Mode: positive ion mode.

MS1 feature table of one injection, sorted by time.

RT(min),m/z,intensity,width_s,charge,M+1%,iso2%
13.82,512.404,5.1e1,23,-,-,-
13.82,498.391,3.4e1,4,-,-,-
13.83,526.428,6.5e1,8,-,-,-
13.83,468.396,6.0e1,5,-,-,-
13.83,834.598,5.5e1,30,-,-,-
13.83,394.343,4.1e1,8,-,-,-
13.83,448.381,3.9e1,6,-,-,-
13.84,408.359,4.9e1,6,1,44,-
13.85,571.453,4.0e1,9,-,-,-
13.86,496.415,4.9e1,3,-,-,-
13.86,158.966,4.6e1,14,-,-,-
13.86,464.415,4.4e1,12,-,-,-
13.86,522.495,3.6e1,5,-,-,-
13.86,113.966,3.6e1,46,-,-,-
13.87,396.337,4.9e1,7,-,-,-
13.87,366.320,3.9e1,7,-,-,-
13.88,746.552,1.1e2,7,1,45,24
13.88,572.448,4.8e1,9,-,-,-
13.89,380.330,3.5e1,7,-,-,-
13.89,658.502,1.5e2,5,-,-,-
13.89,102.129,4.1e1,40,-,-,-
13.90,149.956,4.5e1,6,-,-,-
13.90,439.392,3.7e1,6,-,-,-
13.91,243.889,3.9e1,9,-,-,-
13.92,422.365,4.3e1,6,-,-,-
13.93,366.317,4.8e1,12,-,-,-
13.93,556.444,4.6e1,5,-,-,-
13.93,498.391,4.5e1,7,-,-,-
13.93,791.578,4.3e1,11,-,-,-
13.94,408.362,5.1e1,6,-,-,-
13.94,834.586,4.6e1,5,-,-,-
13.95,380.324,3.4e1,3,-,-,-
13.96,165.990,4.6e1,5,-,-,-
13.96,466.421,3.5e1,5,-,-,-
13.97,790.575,7.5e1,26,-,-,-
13.97,496.414,6.1e1,5,-,-,-
13.98,584.471,4.4e1,20,-,-,-
13.98,468.379,4.3e1,4,-,-,-
13.98,448.391,4.3e1,4,-,-,-
13.98,600.471,3.8e1,8,-,-,-
14.00,454.364,5.6e1,6,-,-,-
14.00,614.476,1.5e2,51,-,-,-
14.00,141.987,6.2e1,35,-,-,-
14.01,410.359,8.2e1,8,-,-,-
14.01,396.335,5.5e1,4,-,-,-
14.01,483.397,3.7e1,6,-,-,-
14.01,423.346,3.5e1,8,-,-,-
14.01,564.541,3.4e1,9,-,-,-
14.02,512.412,4.8e1,5,-,-,-
14.02,371.099,4.1e1,11,-,-,-
14.02,536.505,3.7e1,12,-,-,-
14.03,702.522,1.2e2,30,-,-,-
14.03,154.979,4.6e1,4,-,-,-
14.03,480.438,4.3e1,10,-,-,-
14.03,149.958,3.7e1,10,-,-,-
14.03,520.479,3.4e1,5,-,-,-
14.03,474.393,3.4e1,17,-,-,-
14.04,426.400,5.2e1,9,-,-,-
14.04,462.403,4.5e1,10,-,-,-
14.04,597.461,3.7e1,6,-,-,-
14.04,412.395,3.6e1,5,-,-,-
14.05,658.499,1.3e2,44,1,52,-
14.05,529.415,3.7e1,12,-,-,-
14.05,452.400,8.5e1,11,-,-,-
14.05,436.386,6.6e1,20,1,43,-
14.05,498.396,5.9e1,10,-,-,-
14.05,527.427,4.5e1,13,-,-,-
14.05,380.330,3.9e1,4,-,-,-
14.05,434.372,3.5e1,7,-,-,-
14.06,445.118,4.3e1,12,-,-,-
14.06,586.465,4.1e1,4,-,-,-
14.08,450.405,6.7e1,5,-,-,-
14.08,659.494,5.4e1,7,-,-,-
14.08,465.392,5.1e1,8,-,-,-
14.08,396.342,4.6e1,7,-,-,-
14.08,427.382,3.5e1,6,-,-,-
14.09,716.539,3.6e1,6,-,-,-
14.09,141.959,3.5e1,6,-,-,-
14.10,628.494,4.7e1,7,-,-,-
14.10,379.302,3.4e1,6,-,-,-
14.11,478.438,4.5e1,5,-,-,-
14.11,421.347,4.3e1,13,-,-,-
14.11,482.402,1.1e2,19,1,33,-
14.11,703.526,5.5e1,10,-,-,-
14.11,412.384,4.4e1,13,-,-,-
14.11,434.369,3.4e1,15,-,-,-
14.12,454.382,7.0e1,5,-,-,-
14.12,426.407,5.2e1,12,-,-,-
14.12,476.418,4.7e1,12,-,-,-
14.12,512.407,4.3e1,4,-,-,-
14.13,466.422,5.4e1,5,-,-,-
14.13,451.398,4.2e1,6,-,-,-
14.13,490.430,4.2e1,14,-,-,-
14.13,564.530,4.1e1,6,-,-,-
14.13,747.539,3.8e1,10,-,-,-
14.13,522.494,3.7e1,6,-,-,-
14.13,445.323,3.7e1,10,-,-,-
14.14,496.419,5.9e1,5,-,-,-
14.14,335.281,3.9e1,7,-,-,-
14.15,502.426,3.5e1,9,-,-,-
